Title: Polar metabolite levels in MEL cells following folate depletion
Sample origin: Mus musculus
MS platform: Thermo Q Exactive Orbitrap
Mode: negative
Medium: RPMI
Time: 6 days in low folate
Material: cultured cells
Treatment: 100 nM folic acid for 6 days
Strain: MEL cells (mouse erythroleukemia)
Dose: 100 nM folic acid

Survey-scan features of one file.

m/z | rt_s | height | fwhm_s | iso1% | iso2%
216.910 | 737 | 7.9e4 | 12 | - | -
310.970 | 737 | 7.3e4 | 12 | - | -
166.023 | 737 | 6.6e4 | 328 | - | -
152.036 | 737 | 6.6e4 | 206 | - | -
232.998 | 737 | 6.3e4 | 14 | - | -
137.036 | 737 | 5.6e4 | 427 | - | -
125.036 | 737 | 4.7e4 | 399 | - | -
463.005 | 737 | 3.6e4 | 9 | - | -
163.062 | 737 | 2.6e4 | 12 | - | -
231.000 | 739 | 4.1e5 | 16 | - | -
213.002 | 739 | 2.6e5 | 16 | - | -
190.950 | 739 | 1.6e5 | 16 | - | -
358.056 | 739 | 5.1e4 | 12 | - | -
144.067 | 739 | 4.7e4 | 47 | - | -
130.999 | 739 | 3.9e4 | 58 | - | -
128.072 | 739 | 3.3e4 | 14 | - | -
371.976 | 742 | 3.4e5 | 30 | - | -
450.950 | 742 | 1.8e5 | 23 | - | -
187.025 | 742 | 9.2e4 | 70 | - | -
140.966 | 742 | 4.1e4 | 9 | - | -
142.981 | 742 | 3.9e4 | 9 | - | -
299.029 | 742 | 2.6e4 | 9 | - | -
183.996 | 744 | 1.3e5 | 14 | - | -
493.454 | 744 | 1.1e5 | 14 | 34 | -
449.953 | 744 | 5.1e4 | 19 | - | -
250.987 | 744 | 4.2e4 | 30 | - | -
205.036 | 744 | 3.7e4 | 23 | - | -
179.057 | 744 | 3.3e4 | 19 | - | -
233.155 | 744 | 3.3e4 | 86 | - | -
191.012 | 746 | 3.1e5 | 14 | - | -
301.532 | 746 | 1.5e5 | 16 | - | -
365.038 | 746 | 9.7e4 | 16 | - | -
174.947 | 746 | 4.9e4 | 35 | - | -
152.535 | 746 | 3.5e4 | 9 | - | -
139.052 | 746 | 2.6e4 | 9 | - | -
604.072 | 749 | 4.9e5 | 14 | 20 | 6
252.469 | 749 | 3.8e5 | 14 | - | -
260.475 | 749 | 2.2e5 | 16 | 24 | -
94.993 | 749 | 1.9e5 | 86 | - | -
537.936 | 749 | 1.3e5 | 14 | - | -
521.959 | 749 | 1.1e5 | 14 | - | -
492.963 | 749 | 1.1e5 | 12 | - | -
264.976 | 749 | 1.1e5 | 14 | 30 | -
525.927 | 749 | 9.5e4 | 16 | - | -
281.481 | 749 | 5.9e4 | 12 | - | -
252.971 | 749 | 5.5e4 | 16 | - | -
240.486 | 749 | 5.3e4 | 9 | - | -
143.072 | 749 | 5.1e4 | 237 | - | -
541.906 | 749 | 4.8e4 | 16 | - | -
259.459 | 749 | 4.8e4 | 12 | - | -
148.034 | 749 | 4.5e4 | 41 | - | -
261.474 | 749 | 4.4e4 | 9 | - | -
336.328 | 749 | 4.1e4 | 47 | - | -
230.530 | 749 | 3.1e4 | 9 | - | -
110.036 | 749 | 3.0e4 | 19 | - | -
140.036 | 749 | 2.8e4 | 12 | - | -
118.952 | 749 | 2.6e4 | 39 | - | -
265.021 | 749 | 2.5e4 | 9 | - | -
504.445 | 750 | 3.5e4 | 8 | - | -
322.046 | 751 | 7.9e4 | 28 | - | -
519.925 | 751 | 6.1e4 | 16 | - | -
299.465 | 751 | 5.8e4 | 16 | - | -
94.977 | 751 | 3.8e4 | 21 | - | -
308.073 | 751 | 2.8e4 | 12 | - | -
137.941 | 751 | 2.6e4 | 14 | - | -
515.439 | 751 | 2.5e4 | 9 | - | -
288.353 | 751 | 2.5e4 | 16 | - | -
269.213 | 751 | 2.3e4 | 9 | - | -
238.128 | 753 | 3.0e4 | 31 | - | -
244.060 | 753 | 2.6e4 | 9 | - | -
191.090 | 756 | 5.8e4 | 16 | - | -
210.973 | 756 | 5.4e4 | 44 | - | -
522.942 | 756 | 4.4e4 | 24 | - | -
260.968 | 756 | 2.9e4 | 26 | - | -
144.031 | 756 | 2.5e4 | 14 | - | -
177.041 | 756 | 2.4e4 | 67 | - | -
500.973 | 758 | 7.5e4 | 31 | - | -
319.032 | 758 | 7.4e4 | 21 | - | -
125.900 | 758 | 7.4e4 | 12 | - | -
171.103 | 758 | 5.6e4 | 173 | - | -
190.932 | 758 | 4.8e4 | 12 | - | -
159.067 | 758 | 3.2e4 | 207 | - | -
154.999 | 761 | 7.5e4 | 49 | - | -
295.996 | 761 | 6.0e4 | 9 | - | -
131.083 | 761 | 5.0e4 | 14 | - | -
326.189 | 761 | 4.0e4 | 188 | - | -
402.274 | 761 | 3.9e4 | 19 | - | -
175.032 | 761 | 3.9e4 | 9 | - | -
131.072 | 761 | 3.0e4 | 19 | - | -
95.980 | 763 | 2.8e5 | 54 | - | -
189.005 | 763 | 1.0e5 | 14 | - | -
125.900 | 763 | 8.3e4 | 9 | - | -
422.089 | 763 | 7.4e4 | 12 | - | -
278.999 | 763 | 7.0e4 | 47 | - | -
297.154 | 763 | 5.2e4 | 238 | - | -
385.064 | 763 | 4.7e4 | 44 | - | -
132.868 | 763 | 4.1e4 | 23 | - | -
191.035 | 763 | 3.7e4 | 9 | - | -
312.173 | 763 | 3.1e4 | 107 | - | -
328.060 | 763 | 2.9e4 | 26 | - | -
72.993 | 763 | 2.9e4 | 37 | - | -
257.925 | 763 | 2.8e4 | 45 | - | -
234.984 | 763 | 2.5e4 | 14 | - | -
153.986 | 763 | 2.4e4 | 12 | - | -
247.010 | 765 | 2.2e5 | 16 | 10 | -
410.915 | 765 | 1.6e5 | 24 | - | -
309.173 | 765 | 2.9e4 | 19 | - | -
248.974 | 765 | 2.8e4 | 74 | - | -
91.040 | 765 | 2.5e4 | 24 | - | -
220.179 | 765 | 2.5e4 | 9 | - | -
101.025 | 768 | 4.5e5 | 40 | 4 | -
87.009 | 768 | 2.5e5 | 113 | - | -
73.030 | 768 | 7.7e4 | 19 | - | -
410.928 | 768 | 6.8e4 | 21 | - | -
424.953 | 768 | 2.4e4 | 14 | - | -
116.935 | 768 | 2.3e4 | 12 | - | -
349.043 | 770 | 5.1e5 | 14 | 14 | 5
85.030 | 770 | 4.8e5 | 19 | - | -
276.984 | 770 | 2.0e5 | 16 | - | -
154.966 | 770 | 9.7e4 | 19 | - | -
295.886 | 770 | 9.5e4 | 16 | - | -
354.962 | 770 | 8.7e4 | 16 | - | -
297.884 | 770 | 6.8e4 | 19 | - | -
229.013 | 770 | 6.1e4 | 35 | - | -
275.987 | 770 | 4.5e4 | 16 | - | -
164.984 | 770 | 3.7e4 | 130 | - | -
432.939 | 770 | 3.1e4 | 9 | - | -
320.897 | 770 | 3.1e4 | 26 | - | -
411.917 | 770 | 2.7e4 | 16 | - | -
194.992 | 770 | 2.6e4 | 12 | - | -
432.910 | 770 | 2.6e4 | 16 | - | -
169.088 | 770 | 2.4e4 | 99 | - | -
185.112 | 770 | 2.4e4 | 35 | - | -
94.978 | 772 | 3.4e4 | 24 | - | -
288.918 | 772 | 2.9e4 | 17 | - | -
152.989 | 772 | 2.6e4 | 9 | - | -
338.050 | 775 | 1.8e5 | 16 | - | -
116.983 | 775 | 1.2e5 | 38 | - | -
286.920 | 775 | 6.8e4 | 21 | - | -
159.114 | 775 | 3.5e4 | 19 | - | -
132.031 | 775 | 3.1e4 | 94 | - | -
175.019 | 775 | 3.0e4 | 9 | - | -
244.906 | 775 | 2.6e4 | 26 | - | -
117.020 | 777 | 3.1e5 | 26 | - | -
326.044 | 777 | 7.7e4 | 11 | - | -
336.900 | 777 | 3.9e4 | 137 | - | -
253.003 | 777 | 3.7e4 | 86 | - | -
72.970 | 777 | 3.5e4 | 317 | - | -
153.997 | 779 | 1.5e5 | 19 | - | -
351.058 | 779 | 8.3e4 | 29 | - | -
191.028 | 779 | 7.5e4 | 22 | - | -
125.900 | 779 | 6.6e4 | 8 | - | -
106.996 | 779 | 3.8e4 | 17 | - | -
383.048 | 779 | 3.6e4 | 35 | - | -
307.066 | 779 | 3.5e4 | 14 | - | -
169.062 | 779 | 3.3e4 | 14 | - | -
175.018 | 779 | 3.2e4 | 12 | - | -
219.052 | 779 | 2.9e4 | 31 | - | -
204.999 | 779 | 2.6e4 | 25 | - | -
367.053 | 782 | 2.3e5 | 57 | 17 | -
312.009 | 782 | 6.8e4 | 60 | - | -
197.959 | 782 | 4.2e4 | 263 | - | -
154.088 | 782 | 2.9e4 | 146 | - | -
155.072 | 782 | 2.7e4 | 97 | - | -
175.062 | 782 | 2.7e4 | 72 | - | -
154.051 | 782 | 2.5e4 | 38 | - | -
170.083 | 782 | 2.4e4 | 117 | - | -
524.984 | 783 | 2.6e5 | 16 | 13 | -
546.953 | 783 | 2.0e5 | 16 | 22 | 13
272.973 | 783 | 8.1e4 | 17 | 36 | -
356.977 | 783 | 6.6e4 | 55 | - | -
370.022 | 783 | 6.2e4 | 16 | - | -
170.997 | 783 | 6.2e4 | 157 | - | -
288.951 | 783 | 3.9e4 | 85 | - | -
261.989 | 783 | 3.7e4 | 16 | - | -
501.218 | 783 | 2.6e4 | 26 | - | -
221.083 | 783 | 2.4e4 | 83 | - | -
190.950 | 783 | 2.4e4 | 20 | - | -
390.983 | 785 | 8.6e4 | 33 | - | -
562.935 | 785 | 4.3e4 | 13 | - | -
295.996 | 785 | 2.9e4 | 23 | - | -
323.030 | 785 | 2.8e4 | 13 | - | -
125.900 | 786 | 5.8e4 | 9 | - | -
641.933 | 786 | 2.6e4 | 12 | - | -
559.933 | 788 | 2.4e5 | 13 | 11 | -
272.472 | 788 | 2.1e5 | 15 | 14 | -
78.959 | 788 | 1.7e5 | 19 | - | -
532.969 | 788 | 1.1e5 | 12 | 45 | -
581.914 | 788 | 7.8e4 | 16 | - | -
289.011 | 788 | 6.0e4 | 14 | - | -
168.082 | 788 | 5.1e4 | 395 | - | -
163.062 | 788 | 3.6e4 | 285 | - | -
587.918 | 788 | 3.6e4 | 19 | - | -
256.903 | 788 | 3.5e4 | 27 | - | -
260.489 | 788 | 3.4e4 | 15 | - | -
136.965 | 788 | 3.3e4 | 7 | - | -
279.462 | 788 | 3.3e4 | 15 | - | -
93.035 | 788 | 3.0e4 | 311 | - | -
561.492 | 788 | 2.4e4 | 7 | - | -
487.202 | 788 | 2.4e4 | 17 | - | -
226.182 | 788 | 2.3e4 | 22 | - | -
116.983 | 789 | 4.6e5 | 20 | - | -
565.936 | 789 | 1.6e5 | 18 | 25 | 19
362.052 | 789 | 1.6e5 | 18 | - | -
220.505 | 789 | 9.7e4 | 15 | - | -
551.945 | 789 | 5.5e4 | 10 | - | -
601.012 | 789 | 5.2e4 | 13 | - | -
244.047 | 789 | 5.0e4 | 9 | - | -
603.896 | 789 | 3.5e4 | 12 | - | -
663.916 | 789 | 3.1e4 | 13 | - | -
573.927 | 789 | 3.0e4 | 9 | - | -
257.968 | 789 | 2.5e4 | 60 | - | -
144.031 | 789 | 2.5e4 | 116 | - | -
115.004 | 791 | 2.1e5 | 49 | - | -
463.988 | 791 | 4.7e4 | 18 | - | -
156.067 | 791 | 3.8e4 | 252 | - | -
554.948 | 791 | 3.3e4 | 15 | - | -
323.063 | 791 | 2.5e4 | 16 | - | -
176.936 | 792 | 4.8e4 | 58 | - | -
544.457 | 792 | 2.8e4 | 12 | - | -
179.057 | 792 | 2.7e4 | 53 | - | -
110.025 | 794 | 3.0e5 | 176 | - | -
96.978 | 794 | 1.7e5 | 98 | - | -
158.994 | 794 | 5.0e4 | 18 | - | -
173.083 | 794 | 2.9e4 | 193 | - | -
475.050 | 795 | 7.3e4 | 14 | - | -
361.043 | 797 | 5.5e4 | 14 | - | -
386.930 | 797 | 4.9e4 | 15 | - | -
84.009 | 798 | 4.3e5 | 14 | - | -
174.017 | 798 | 3.2e5 | 111 | - | -
240.871 | 798 | 4.8e4 | 20 | - | -
408.900 | 798 | 3.1e4 | 11 | - | -
191.012 | 798 | 2.9e4 | 15 | - | -
237.872 | 798 | 2.8e4 | 28 | - | -
234.873 | 800 | 3.3e4 | 21 | - | -
238.871 | 800 | 3.1e4 | 28 | - | -
162.894 | 800 | 2.5e4 | 20 | - | -
136.965 | 801 | 3.5e5 | 12 | - | -
497.974 | 801 | 5.4e4 | 15 | - | -
328.060 | 801 | 2.4e4 | 66 | - | -
259.468 | 803 | 3.8e4 | 11 | - | -
377.501 | 803 | 2.7e4 | 28 | - | -
314.909 | 804 | 3.9e4 | 14 | - | -
336.879 | 804 | 3.6e4 | 14 | - | -
187.062 | 804 | 2.5e4 | 52 | - | -
312.997 | 806 | 4.9e4 | 14 | - | -
296.883 | 806 | 3.5e4 | 88 | - | -
136.965 | 809 | 3.8e5 | 11 | - | -
142.999 | 809 | 9.7e4 | 27 | - | -
147.067 | 810 | 2.8e4 | 116 | - | -
294.905 | 810 | 2.4e4 | 54 | - | -
347.027 | 812 | 9.8e4 | 24 | - | -
101.025 | 813 | 3.4e5 | 24 | - | -
276.933 | 813 | 5.2e4 | 69 | - | -
366.516 | 813 | 3.6e4 | 27 | - | -
99.009 | 815 | 2.4e5 | 100 | - | -
207.013 | 816 | 3.2e4 | 105 | - | -
136.864 | 818 | 3.7e4 | 36 | - | -
127.040 | 818 | 3.5e4 | 225 | - | -
132.868 | 819 | 1.3e5 | 39 | - | -
175.017 | 819 | 3.4e4 | 31 | - | -
210.932 | 819 | 3.1e4 | 55 | - | -
220.179 | 819 | 2.4e4 | 240 | - | -
254.016 | 821 | 3.7e5 | 89 | - | -
107.934 | 821 | 5.1e4 | 45 | - | -
228.994 | 821 | 4.4e4 | 60 | - | -
123.902 | 822 | 2.4e5 | 63 | - | -
95.980 | 822 | 2.2e5 | 31 | - | -
226.997 | 822 | 1.1e5 | 70 | - | -
258.922 | 822 | 9.2e4 | 314 | - | -
125.901 | 822 | 8.8e4 | 51 | - | -
208.935 | 822 | 7.2e4 | 55 | - | -
134.048 | 822 | 5.5e4 | 40 | - | -
145.099 | 824 | 2.8e5 | 19 | 7 | -
134.866 | 824 | 8.6e4 | 33 | - | -
279.471 | 824 | 7.9e4 | 15 | - | -
114.937 | 824 | 4.1e4 | 43 | - | -
306.168 | 824 | 3.9e4 | 22 | - | -
244.167 | 824 | 3.4e4 | 19 | - | -
153.113 | 825 | 2.0e5 | 19 | - | -
537.980 | 825 | 7.0e4 | 16 | - | -
559.951 | 825 | 3.1e4 | 18 | - | -
127.004 | 827 | 1.3e5 | 27 | - | -
298.915 | 830 | 5.9e4 | 64 | - | -
175.033 | 830 | 5.3e4 | 55 | - | -
175.033 | 830 | 4.1e4 | 43 | - | -
123.902 | 831 | 2.2e5 | 58 | - | -
351.058 | 831 | 1.3e5 | 15 | - | -
238.021 | 836 | 7.5e4 | 27 | - | -
228.933 | 836 | 6.5e4 | 55 | - | -
175.018 | 836 | 4.3e4 | 22 | - | -
180.959 | 836 | 3.4e4 | 51 | - | -
538.937 | 836 | 3.3e4 | 16 | - | -
222.916 | 837 | 7.4e4 | 57 | - | -
516.968 | 837 | 6.9e4 | 16 | - | -
268.965 | 837 | 2.5e4 | 19 | - | -
204.914 | 839 | 5.7e4 | 57 | - | -
555.992 | 839 | 4.0e4 | 18 | - | -
320.897 | 839 | 3.9e4 | 52 | - | -
188.940 | 840 | 1.1e5 | 57 | - | -
288.476 | 840 | 3.8e4 | 15 | - | -
162.961 | 840 | 3.0e4 | 57 | - | -
244.907 | 842 | 3.0e4 | 54 | - | -
95.980 | 843 | 2.2e5 | 12 | - | -
139.027 | 843 | 3.5e4 | 15 | - | -
262.908 | 843 | 3.4e4 | 55 | - | -
314.887 | 846 | 3.6e4 | 55 | - | -
236.954 | 847 | 3.2e4 | 95 | - | -
289.021 | 849 | 4.6e5 | 15 | 13 | 3
125.900 | 849 | 5.4e4 | 22 | - | -
255.020 | 849 | 3.1e4 | 52 | - | -
294.180 | 850 | 8.7e4 | 341 | - | -
301.052 | 852 | 7.2e4 | 37 | - | -
114.937 | 852 | 3.3e4 | 23 | - | -
233.925 | 853 | 2.7e4 | 37 | - | -
163.113 | 853 | 2.7e4 | 105 | - | -
101.025 | 855 | 3.3e5 | 13 | - | -
105.020 | 855 | 1.9e5 | 41 | - | -
174.955 | 855 | 8.8e4 | 50 | - | -
251.016 | 855 | 5.4e4 | 34 | - | -
164.036 | 855 | 2.6e4 | 174 | - | -
117.020 | 856 | 2.9e5 | 60 | - | -
153.031 | 856 | 3.1e4 | 68 | - | -
173.180 | 856 | 2.9e4 | 22 | - | -
325.167 | 856 | 2.9e4 | 29 | - | -
309.173 | 856 | 2.6e4 | 133 | - | -
237.078 | 856 | 2.4e4 | 88 | - | -
154.948 | 858 | 1.8e5 | 52 | - | -
229.063 | 858 | 1.6e5 | 23 | - | -
190.036 | 858 | 5.0e4 | 40 | - | -
188.021 | 858 | 3.5e4 | 26 | - | -
407.145 | 858 | 3.3e4 | 21 | - | -
174.963 | 858 | 3.2e4 | 26 | - | -
173.043 | 858 | 2.5e4 | 18 | - | -
198.955 | 859 | 1.5e5 | 415 | - | -
236.005 | 859 | 1.1e5 | 52 | - | -
173.097 | 859 | 1.0e5 | 16 | - | -
178.060 | 859 | 1.0e5 | 26 | - | -
288.968 | 859 | 9.1e4 | 16 | 27 | -
173.111 | 859 | 8.2e4 | 21 | - | -
565.296 | 859 | 4.1e4 | 18 | - | -
173.095 | 859 | 3.8e4 | 22 | - | -
175.017 | 859 | 3.2e4 | 32 | - | -
281.152 | 859 | 3.2e4 | 113 | - | -
208.986 | 859 | 3.0e4 | 32 | - | -
154.063 | 859 | 3.0e4 | 41 | - | -
578.944 | 859 | 2.9e4 | 21 | - | -
173.118 | 859 | 2.6e4 | 31 | - | -
238.129 | 859 | 2.4e4 | 104 | - | -
347.217 | 861 | 3.4e5 | 16 | 12 | -
95.980 | 861 | 2.3e5 | 58 | - | -
521.329 | 861 | 1.4e5 | 13 | 23 | -
391.181 | 861 | 1.0e5 | 22 | - | -
125.900 | 861 | 6.8e4 | 27 | - | -
134.048 | 861 | 6.1e4 | 41 | - | -
357.226 | 861 | 5.2e4 | 16 | - | -
271.082 | 861 | 4.5e4 | 25 | - | -
239.141 | 861 | 4.5e4 | 166 | - | -
543.312 | 861 | 3.0e4 | 16 | - | -
385.175 | 861 | 2.8e4 | 13 | - | -
355.057 | 861 | 2.4e4 | 15 | - | -
329.073 | 861 | 2.4e4 | 25 | - | -
101.025 | 862 | 3.5e5 | 9 | - | -
174.102 | 862 | 2.2e5 | 21 | 9 | -
156.078 | 862 | 1.6e5 | 21 | - | -
379.208 | 862 | 8.3e4 | 16 | - | -
556.976 | 862 | 7.9e4 | 16 | - | -
211.061 | 862 | 7.9e4 | 26 | - | -
258.083 | 862 | 7.6e4 | 26 | - | -
213.085 | 862 | 7.0e4 | 26 | - | -
253.078 | 862 | 3.6e4 | 25 | - | -
531.338 | 862 | 3.4e4 | 13 | - | -
209.082 | 862 | 3.0e4 | 18 | - | -
236.101 | 862 | 2.9e4 | 18 | - | -
485.028 | 862 | 2.5e4 | 22 | - | -
231.064 | 862 | 2.4e4 | 28 | - | -
227.093 | 862 | 2.4e4 | 26 | - | -
369.200 | 864 | 5.0e5 | 19 | 13 | -
232.925 | 864 | 1.6e5 | 56 | - | -
235.080 | 864 | 1.6e5 | 31 | - | -
173.958 | 864 | 1.4e5 | 67 | - | -
505.979 | 864 | 1.1e5 | 13 | - | -
138.094 | 864 | 8.1e4 | 21 | - | -
205.095 | 864 | 7.5e4 | 21 | - | -
182.110 | 864 | 7.0e4 | 21 | - | -
257.087 | 864 | 5.0e4 | 23 | - | -
251.053 | 864 | 3.2e4 | 31 | - | -
347.071 | 864 | 3.2e4 | 18 | - | -
407.050 | 864 | 3.1e4 | 22 | - | -
157.051 | 864 | 2.7e4 | 106 | - | -
251.095 | 865 | 6.0e4 | 21 | - | -
385.163 | 865 | 3.1e4 | 19 | - | -
235.122 | 865 | 2.8e4 | 217 | - | -
211.098 | 865 | 2.5e4 | 208 | - | -
293.177 | 867 | 4.6e5 | 490 | - | -
295.035 | 867 | 5.0e4 | 29 | - | -
279.471 | 867 | 2.9e4 | 26 | - | -
373.068 | 867 | 2.9e4 | 23 | - | -
150.002 | 867 | 2.8e4 | 41 | - | -
126.056 | 867 | 2.5e4 | 185 | - | -
